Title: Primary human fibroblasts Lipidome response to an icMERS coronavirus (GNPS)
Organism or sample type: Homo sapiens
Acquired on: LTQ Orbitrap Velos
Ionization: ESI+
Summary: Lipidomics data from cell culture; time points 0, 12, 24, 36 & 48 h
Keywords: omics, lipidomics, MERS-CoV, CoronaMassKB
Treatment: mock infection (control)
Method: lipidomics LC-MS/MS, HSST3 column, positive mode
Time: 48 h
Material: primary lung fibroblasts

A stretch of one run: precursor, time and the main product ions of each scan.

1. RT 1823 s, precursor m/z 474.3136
95.0855,2; 109.1012,4; 123.0804,1; 123.1167,1; 139.0755,2; 149.0599,1; 149.1321,2; 151.1477,2; 167.1432,1; 195.1378,42; 306.1250,10; 325.3099,100; 331.1921,1; 361.1563,4; 362.1878,96; 417.2205,4; 418.2135,10; 418.2535,37

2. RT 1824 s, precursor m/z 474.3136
325.3020,30; 325.9197,2; 331.1682,2; 362.2242,7; 413.3440,1; 417.3628,7; 418.2626,100; 419.2734,1; 457.2793,89; 458.1379,1

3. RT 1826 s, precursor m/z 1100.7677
227.1246,100; 227.8629,2; 255.2575,2; 271.2584,8; 315.2837,2; 331.1658,2; 359.2981,10; 381.3049,2; 393.3437,4; 403.2286,2; 421.4396,1; 447.3807,1; 465.3369,2; 469.3210,2; 487.2279,3; 491.5146,2; 509.4555,1; 513.1851,2; 529.4818,2; 531.4980,6; 553.5428,2; 557.4789,2; 573.4974,1; 601.4865,3; 617.4884,1; 619.5341,3; 663.6057,2; 707.4264,3; 857.7079,7; 901.7220,4; 951.5870,1; 1011.6462,1; 1015.0659,1; 1039.8811,1; 1082.6493,6; 1083.8376,42

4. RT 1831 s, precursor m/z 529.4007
297.1539,5; 309.2011,4; 325.2512,8; 335.3358,4; 347.2267,4; 379.1484,4; 397.3311,12; 403.2546,4; 407.4297,5; 409.3636,5; 413.3884,4; 416.4323,7; 417.4053,5; 427.3699,11; 440.3994,5; 441.3789,7; 444.2829,8; 447.2210,4; 453.3539,5; 455.4265,12; 457.4342,8; 466.6501,5; 469.3642,23; 471.4706,15; 472.6524,8; 473.3476,30; 482.9130,5; 483.5746,7; 493.3833,8; 494.5095,10; 497.3830,7; 501.5928,7; 510.7220,16; 511.4962,100; 512.3679,27; 520.7971,11

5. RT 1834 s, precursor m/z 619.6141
95.0858,3; 109.1013,4; 130.0935,3; 171.0331,4; 184.0729,100; 222.0732,3; 256.3002,3; 268.7599,4; 282.9770,3; 367.1114,3; 391.3283,3; 465.3878,3; 473.0524,3; 477.1641,4; 493.3157,3; 507.3886,11

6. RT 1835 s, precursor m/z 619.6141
184.0510,23; 284.3030,3; 293.3123,7; 310.2418,100; 323.2440,3; 389.3360,3; 399.3712,3; 404.7176,4; 419.3850,4; 445.5131,3; 461.4718,3; 469.4630,3; 474.4609,3; 475.3820,12; 487.4674,7; 489.3543,6; 501.4362,4; 503.5537,3; 507.5714,23; 517.4822,3; 521.5299,4; 531.5160,7; 534.3242,6; 535.2936,4; 543.5758,6; 545.4780,15; 547.5854,4; 559.4968,36; 560.5369,5; 561.4955,11; 563.5341,4; 575.4357,6; 583.8173,4; 587.6973,4; 601.5534,68; 602.5231,12

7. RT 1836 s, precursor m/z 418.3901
113.0765,24; 123.1103,1; 131.0435,100; 137.1641,2; 139.1656,4; 149.0660,4; 155.1421,3; 177.1953,2; 183.2241,1; 203.2540,1; 205.1876,2; 250.1655,1; 279.3340,2; 295.2780,4; 296.3340,3; 307.3482,2; 320.3794,1; 333.3599,3; 339.3818,2; 341.3380,3; 361.6668,6; 362.3962,13; 365.3571,2; 372.4392,3; 374.3630,3; 376.4527,2; 382.3895,2; 383.3500,5; 386.4221,3; 400.4918,29; 401.3554,22

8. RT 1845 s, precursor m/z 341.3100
81.0583,8; 83.0917,5; 95.0635,14; 97.0869,15; 103.1402,1; 109.0767,15; 111.0742,13; 117.1491,1; 123.0628,15; 125.0776,4; 137.0632,12; 151.0980,6; 153.1607,2; 155.1224,2; 165.1065,4; 170.0979,3; 187.1090,2; 201.1505,2; 215.2128,2; 228.2211,6; 229.2112,1; 247.2621,2; 249.2455,12; 265.2423,2; 267.2598,46; 281.2233,2; 282.3464,2; 285.2566,100; 286.0899,2; 295.2964,2; 296.2679,5; 299.3029,2; 305.2818,1; 313.3234,8; 323.3048,16; 324.1819,1

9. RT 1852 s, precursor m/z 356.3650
234.2456,1; 267.1541,2; 268.1668,3; 269.1813,1; 283.1887,1; 284.2897,1; 295.2851,32; 296.3288,5; 299.0722,2; 300.2533,4; 301.3585,2; 310.3123,15; 314.3114,1; 321.2994,2; 326.4016,2; 338.3126,100; 339.1942,12

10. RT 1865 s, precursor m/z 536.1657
147.0654,3; 149.0448,47; 167.0553,16; 221.0841,11; 223.0633,11; 225.0427,4; 239.0946,7; 281.0510,58; 297.0817,2; 299.0616,100; 326.9654,4; 337.3213,2; 341.0175,8; 344.9761,20; 355.0687,2; 359.0285,16; 363.3369,2; 377.3517,2; 415.0363,44; 477.4033,1; 503.1059,3

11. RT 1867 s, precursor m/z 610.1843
147.0653,2; 149.0447,47; 167.0553,14; 221.0839,48; 225.0428,7; 239.0945,32; 266.9987,12; 268.9782,3; 281.0508,25; 283.0309,1; 285.0094,100; 299.0616,48; 311.2935,4; 326.9662,3; 337.3213,2; 339.0378,3; 344.9758,15; 355.0695,80; 359.0281,4; 361.3590,2; 363.3369,11; 364.3403,3; 373.0799,2; 377.3524,3; 400.9843,23; 415.0362,6; 418.9948,18; 477.4041,3

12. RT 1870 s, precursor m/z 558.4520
291.2922,4; 295.2491,5; 326.0329,4; 378.9096,7; 397.4167,6; 408.9969,5; 426.2688,5; 438.6532,5; 456.4802,5; 459.4192,6; 468.4110,8; 470.3377,4; 474.3009,6; 482.4283,4; 484.3900,6; 495.5144,8; 496.5169,5; 497.3253,18; 498.3593,16; 499.3972,5; 500.4332,23; 501.4557,6; 502.3524,12; 512.6061,4; 513.4680,12; 514.5547,7; 515.3364,28; 516.2209,9; 522.2488,22; 523.2763,55; 524.4160,8; 526.5292,11; 539.8525,14; 540.5126,79; 541.4266,100; 549.3555,10

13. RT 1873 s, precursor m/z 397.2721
109.1489,14; 110.1481,5; 112.1200,6; 124.1232,8; 125.0982,8; 139.1703,7; 141.1120,8; 151.1184,16; 152.1294,10; 165.2094,13; 179.1838,8; 180.2311,6; 192.2151,7; 193.2363,10; 242.2784,8; 267.3256,9; 271.2797,7; 295.3368,6; 309.2171,6; 323.2421,26; 336.3746,8; 337.3081,22; 338.3170,11; 339.3253,12; 340.3410,8; 341.2566,21; 350.3487,7; 351.3728,14; 352.3968,7; 353.3592,7; 365.3678,6; 368.4110,27; 369.3780,23; 378.3894,71; 379.3466,100; 380.2876,9

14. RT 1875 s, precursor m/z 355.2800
113.0208,12; 130.9657,35; 149.0651,2; 151.1187,2; 177.1186,2; 187.1431,2; 193.1732,2; 201.1730,3; 229.2144,2; 233.1501,43; 234.0463,2; 239.2625,4; 241.2424,3; 243.1432,100; 257.1969,3; 267.0739,10; 267.9819,3; 271.2440,2; 281.2056,5; 283.2563,4; 295.1350,12; 296.3481,8; 297.2755,2; 299.1640,99; 309.2388,6; 310.3114,12; 311.2379,3; 312.3611,6; 319.2673,4; 320.3567,2; 323.3929,3; 325.1688,4; 326.3511,2; 327.3661,3; 337.3192,54; 338.2701,9

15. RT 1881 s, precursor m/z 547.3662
205.2339,3; 235.2104,3; 262.9625,3; 279.3102,2; 323.3090,2; 381.4102,3; 392.3791,3; 397.4745,5; 399.3206,2; 417.4069,3; 428.5004,5; 431.3131,4; 458.4302,3; 459.4406,5; 471.4231,4; 473.5099,7; 485.4614,3; 486.5125,3; 487.4071,17; 488.4788,8; 489.5138,14; 491.4944,7; 500.5244,2; 501.4997,6; 502.5152,3; 503.4965,6; 504.4326,3; 511.5414,9; 512.3836,4; 513.4641,4; 514.6109,6; 515.5867,13; 528.5827,21; 529.4725,100; 530.4068,34; 538.2039,5

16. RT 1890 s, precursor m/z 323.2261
97.0323,5; 109.0422,10; 111.1293,9; 123.1299,9; 137.0827,9; 139.1167,4; 151.1898,5; 165.1933,8; 169.1401,4; 179.1653,7; 183.1175,6; 197.1980,7; 205.1907,4; 207.1122,4; 211.1041,4; 221.1604,6; 225.1977,5; 235.2646,5; 239.2061,7; 247.2715,3; 249.2722,7; 253.2125,4; 263.2273,7; 265.1689,9; 266.1664,6; 267.2350,13; 277.2939,14; 281.2643,7; 287.3005,10; 304.2611,8; 305.2330,100; 306.3111,14

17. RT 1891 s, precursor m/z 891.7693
323.3275,3; 462.1152,2; 491.2421,4; 607.5470,100; 608.5043,3; 609.3959,2; 618.3797,2; 619.6278,2; 633.5547,2; 685.4591,3; 692.8188,2; 703.6705,3; 706.1234,2; 706.8394,4; 749.8544,2; 759.7411,2; 761.6067,2; 780.6718,2; 801.7401,2; 803.5852,3; 804.7084,6; 805.6699,2; 817.6307,3; 831.4603,2; 832.5283,3; 833.7339,3; 846.0382,5; 846.7626,2; 847.7452,4; 855.5922,3; 856.7896,2; 857.7939,2; 858.9913,2; 859.8596,3; 873.6063,24; 874.6952,10

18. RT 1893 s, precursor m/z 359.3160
191.1559,2; 215.2467,1; 233.2218,1; 267.2224,1; 285.2666,1; 324.3735,1; 341.3443,100; 342.3314,4

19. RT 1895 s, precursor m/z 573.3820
289.2407,4; 329.1667,4; 369.2437,5; 373.4367,4; 389.4257,4; 401.1973,4; 435.2728,6; 440.3242,10; 441.3500,5; 442.3350,5; 443.4503,6; 451.4063,5; 461.4686,11; 471.4628,4; 485.5447,6; 497.5052,6; 499.4856,7; 501.7119,7; 512.9463,7; 514.4551,4; 515.4398,28; 516.4567,9; 517.4604,16; 525.3716,3; 527.3820,10; 529.5638,11; 533.7056,4; 537.5648,11; 538.4772,5; 540.4815,4; 541.5326,9; 546.2601,4; 554.6077,46; 555.4948,100; 556.4713,28; 557.6188,4

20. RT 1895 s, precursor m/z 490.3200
149.1310,1; 222.9752,3; 223.9774,14; 234.1572,2; 252.1651,1; 265.0616,2; 266.0644,2; 321.1246,16; 322.1284,27; 377.1874,41; 378.1905,100; 433.2492,5; 434.2536,26; 488.2205,2; 490.3141,5

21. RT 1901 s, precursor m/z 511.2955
227.0856,6; 229.1660,17; 275.0964,87; 349.4336,4; 385.2986,3; 423.2555,3; 439.2991,3; 450.4779,3; 451.4053,8; 453.4445,9; 455.2752,8; 465.4640,7; 467.4085,3; 475.4088,8; 479.4529,4; 481.3465,100; 492.5886,10; 493.4438,47; 494.4422,10

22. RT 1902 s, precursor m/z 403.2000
149.0467,1; 175.1811,1; 283.2897,2; 291.0627,3; 329.1359,3; 335.3629,1; 342.3469,1; 347.1843,100; 347.9638,3; 356.3543,1; 366.3681,16; 367.4435,4; 375.3861,1; 384.3775,28; 385.3786,22; 386.2970,2

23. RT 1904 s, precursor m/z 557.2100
183.1138,9; 270.3243,2; 339.9572,9; 371.2392,2; 438.4529,1; 497.4134,2; 499.3579,1; 500.3377,1; 501.3425,1; 513.4524,1; 538.5455,9; 540.0340,100; 540.8072,2

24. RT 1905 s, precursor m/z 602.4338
265.2592,4; 332.3477,5; 413.4864,3; 414.4352,6; 415.3557,3; 417.3528,5; 432.3603,4; 462.5287,3; 470.5321,4; 476.8557,4; 488.5592,4; 489.4499,17; 490.5189,3; 499.5131,3; 515.3627,99; 527.5199,3; 528.6061,6; 529.5568,8; 542.5883,7; 543.5478,9; 544.5018,12; 545.5297,3; 546.4763,7; 549.4608,5; 555.3816,7; 558.6206,4; 566.6017,6; 567.4727,14; 574.6892,4; 577.5534,3; 583.5335,22; 584.5493,100; 585.5145,56; 586.1667,4; 593.3582,3; 594.0125,3

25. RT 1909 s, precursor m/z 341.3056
81.0520,10; 83.1185,7; 97.0936,18; 123.1492,12; 125.1131,4; 137.1124,10; 139.1071,3; 151.0970,7; 153.1873,5; 165.1655,5; 169.1571,3; 173.0658,5; 193.2017,4; 199.1419,2; 201.1422,3; 209.0700,3; 215.1716,3; 229.1349,4; 249.3022,13; 253.2630,4; 257.2303,4; 267.2433,49; 269.2029,5; 271.0756,6; 281.2533,9; 282.3184,17; 283.3035,46; 285.2482,100; 295.3317,3; 299.3700,8; 305.2800,8; 312.3656,2; 313.2848,4; 322.3462,3; 323.2960,78; 324.3166,9

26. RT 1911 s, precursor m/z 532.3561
209.1000,3; 220.1730,3; 307.2894,3; 335.0655,3; 369.4044,3; 374.4234,3; 400.2784,3; 405.2896,4; 406.3583,3; 420.3599,11; 436.2480,3; 438.4344,3; 439.3612,3; 446.4572,5; 448.3726,3; 456.4990,4; 458.0452,4; 459.3361,3; 468.5631,4; 471.3527,5; 472.4763,16; 473.3326,12; 474.3982,16; 475.2941,24; 476.3395,100; 486.5150,5; 487.5439,6; 488.3786,5; 489.2795,7; 496.5385,5; 497.4246,10; 500.4850,11; 513.5151,11; 514.4548,86; 515.4471,48; 516.8798,3

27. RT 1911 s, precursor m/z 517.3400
227.2002,10; 292.0811,2; 293.0841,2; 310.2816,1; 347.1407,6; 348.1437,20; 349.1463,20; 403.2030,9; 404.2065,59; 405.2092,100; 443.2615,2; 460.2689,9; 461.2723,36; 517.3373,4

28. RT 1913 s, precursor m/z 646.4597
184.1254,8; 270.3212,27; 339.2833,7; 377.2914,7; 474.5083,9; 475.5453,7; 492.5244,5; 496.7848,5; 502.6735,5; 503.3405,5; 516.5829,14; 527.4736,5; 533.6533,5; 534.5518,19; 552.5064,5; 558.4291,8; 559.5943,9; 570.5432,12; 572.5319,10; 574.0099,6; 586.5619,18; 587.5073,11; 588.5883,30; 589.3876,8; 590.5630,6; 600.3489,5; 602.5067,6; 603.6088,6; 605.4400,6; 610.7430,13; 611.4792,9; 614.6605,8; 628.4973,100; 629.5750,83; 634.4772,9; 637.7383,10

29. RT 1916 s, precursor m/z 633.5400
323.2785,2; 349.4195,2; 364.3362,2; 365.3085,5; 366.3081,3; 391.4053,2; 392.4541,1; 476.5102,5; 477.4651,18; 478.4888,18; 503.4659,3; 504.5317,4; 519.4943,15; 520.4944,74; 521.4805,100; 522.2829,3; 573.5406,2; 575.6142,2; 576.7488,1; 577.5293,2; 600.8247,1; 615.5116,9; 616.4313,2

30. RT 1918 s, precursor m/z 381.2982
95.1086,2; 111.0968,4; 123.1117,4; 137.1050,6; 149.1833,2; 151.1400,5; 153.1584,2; 167.2107,2; 177.2299,2; 179.2001,4; 181.1685,2; 195.2141,3; 223.2820,2; 235.2615,2; 241.2899,2; 249.2479,3; 251.2900,2; 279.2472,2; 293.2931,5; 297.3626,2; 307.3539,7; 321.3603,12; 323.3661,10; 325.3607,7; 334.3421,6; 337.3866,2; 339.4169,4; 345.3795,15; 349.4260,5; 353.4363,4; 363.4037,100; 364.4340,7

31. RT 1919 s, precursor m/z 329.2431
95.1015,4; 135.0850,4; 157.1619,4; 161.1807,8; 175.1586,7; 177.1923,7; 183.1607,7; 185.1447,4; 189.1838,8; 197.2375,10; 219.1801,20; 225.2211,5; 231.2573,7; 241.1958,3; 251.1544,24; 253.0560,47; 255.2683,19; 269.2596,8; 271.3109,9; 273.2916,23; 283.2830,22; 285.3219,7; 286.2259,4; 287.2797,4; 293.3165,5; 311.2614,79; 312.3448,100; 313.0815,4

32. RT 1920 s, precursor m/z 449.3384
123.1566,3; 137.1815,2; 165.2025,2; 209.2188,2; 217.1001,2; 235.2389,2; 240.2938,2; 263.3104,2; 305.2460,3; 309.3474,3; 321.3158,2; 336.3917,2; 337.2839,3; 347.3554,3; 351.4347,2; 361.4033,2; 363.4250,2; 364.4139,2; 375.4056,6; 376.3825,3; 377.3573,2; 379.4595,2; 387.4445,2; 389.4568,13; 391.3895,27; 392.7328,4; 393.3912,6; 405.3577,4; 407.4324,4; 413.4064,10; 417.3973,4; 419.5125,3; 430.4952,5; 431.4555,100; 432.3467,10; 433.2214,4

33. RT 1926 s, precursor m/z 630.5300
363.4125,2; 364.3373,3; 475.5012,7; 476.4850,17; 501.5764,1; 502.5813,2; 517.5747,1; 518.4877,100; 519.4615,43; 520.2580,3; 558.5706,2; 612.5883,2; 615.6422,2

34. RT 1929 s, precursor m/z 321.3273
95.0833,4; 109.1131,6; 111.0502,3; 123.0432,7; 135.0992,3; 137.1409,5; 149.1202,3; 177.2063,10; 189.1754,2; 191.0791,5; 195.2041,3; 203.1490,3; 205.2028,4; 209.1024,8; 211.2021,6; 219.1326,6; 221.2722,3; 237.2844,2; 249.3059,4; 251.2986,2; 261.3162,2; 263.3320,9; 265.1992,8; 275.3116,4; 279.2267,2; 285.2992,4; 293.1928,2; 303.3682,100; 304.1806,6

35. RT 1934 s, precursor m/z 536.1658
104.1070,6; 147.0652,3; 149.0448,49; 167.0553,15; 181.0258,2; 184.0731,2; 221.0841,10; 223.0633,10; 225.0424,4; 239.0944,7; 240.0994,3; 281.0509,56; 297.0826,2; 299.0616,100; 326.9654,4; 341.0173,8; 344.9761,21; 355.0689,3; 359.0282,15; 399.0046,1; 415.0361,45; 424.3023,1; 503.1066,3

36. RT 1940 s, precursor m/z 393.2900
109.1205,6; 113.0625,18; 114.0776,16; 123.1099,6; 136.1015,7; 137.0897,4; 149.0324,50; 150.0143,51; 151.0826,31; 155.0542,3; 163.1569,2; 165.1861,8; 167.0021,13; 168.0238,9; 169.0343,7; 207.1840,3; 221.1283,2; 249.2846,5; 261.0032,7; 262.1149,14; 263.1360,17; 279.1988,13; 280.2137,53; 281.1930,90; 282.1657,3; 309.3458,3; 333.3795,6; 335.3690,74; 336.3327,3; 337.3165,7; 351.3882,13; 357.3700,13; 361.4045,5; 365.3925,5; 375.4117,100; 376.3317,17

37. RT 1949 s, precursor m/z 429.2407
149.0948,3; 163.1002,2; 165.2137,3; 177.2024,2; 189.1985,2; 205.2501,2; 209.0623,6; 229.2180,2; 261.2986,2; 275.3050,2; 299.2303,2; 302.3575,4; 303.2858,6; 307.3758,3; 317.3083,3; 318.9913,71; 331.3290,6; 339.6560,2; 341.0518,100; 341.9999,6; 343.3558,2; 345.3626,3; 355.4030,3; 359.1395,7; 365.4169,2; 369.3684,9; 371.3732,6; 373.3844,6; 383.4274,4; 387.4761,3; 393.3832,2; 394.3986,2; 397.4398,3; 401.4880,2; 411.4077,35; 412.4227,3

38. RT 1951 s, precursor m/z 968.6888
227.2191,100; 227.9044,5; 271.2917,3; 315.3355,1; 340.0346,1; 359.2393,4; 381.3671,1; 425.4256,1; 487.4887,5; 531.4476,4; 575.4282,1; 594.2987,19; 595.3120,2; 612.2682,2; 619.5143,1; 725.6379,1; 950.5942,3; 951.7656,21

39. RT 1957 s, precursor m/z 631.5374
364.4502,3; 365.3663,4; 476.5169,9; 477.5207,18; 502.5298,2; 503.6087,4; 518.6786,2; 519.5381,52; 520.5035,100; 521.2586,6; 574.6542,1; 576.6387,2; 614.6010,4; 615.6088,1

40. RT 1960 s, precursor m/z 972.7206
227.1435,100; 228.0855,5; 255.2840,2; 271.1597,5; 315.2723,1; 359.3008,9; 403.3022,1; 491.4128,1; 887.7782,1; 954.8585,4; 955.8340,15
